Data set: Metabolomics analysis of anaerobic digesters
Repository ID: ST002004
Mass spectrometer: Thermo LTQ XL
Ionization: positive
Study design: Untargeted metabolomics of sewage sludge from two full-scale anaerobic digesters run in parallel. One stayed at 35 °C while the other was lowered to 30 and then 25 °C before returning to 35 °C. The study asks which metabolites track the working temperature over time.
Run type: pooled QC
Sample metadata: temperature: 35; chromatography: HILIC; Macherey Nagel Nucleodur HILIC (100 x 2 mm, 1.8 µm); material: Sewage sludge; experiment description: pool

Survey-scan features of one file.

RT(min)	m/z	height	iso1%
17.05	268.103	1.0e4	-
17.06	77.071	2.4e4	-
17.06	286.106	1.4e4	-
17.08	136.940	1.4e5	-
17.08	198.950	1.5e4	-
17.08	124.095	1.4e4	-
17.08	330.336	9.8e3	-
17.09	219.037	1.3e4	-
17.09	480.280	8.2e3	-
17.09	123.089	7.9e3	-
17.11	139.992	1.1e4	-
17.11	208.990	1.0e4	-
17.11	191.022	9.1e3	-
17.12	117.113	1.5e4	-
17.14	326.067	1.3e4	-
17.14	268.102	1.2e4	-
17.14	60.057	9.1e3	-
17.15	200.042	1.2e4	-
17.15	181.979	9.0e3	-
17.17	164.107	6.7e4	-
17.17	200.018	3.4e4	-
17.17	200.027	3.0e4	-
17.17	105.042	1.8e4	-
17.17	60.045	1.3e4	-
17.17	286.120	1.2e4	-
17.17	240.015	1.2e4	-
17.18	325.072	2.4e4	-
17.18	223.005	1.5e4	-
17.18	158.987	8.3e3	-
17.20	98.975	2.6e4	-
17.20	356.472	8.2e3	-
17.24	165.109	1.7e5	-
17.26	81.520	1.1e4	-
17.26	150.094	1.0e4	-
17.29	158.987	1.2e4	-
17.29	274.274	1.1e4	-
17.29	114.892	1.0e4	-
17.30	104.992	1.6e4	-
17.30	455.347	1.2e4	-
17.30	480.280	1.1e4	-
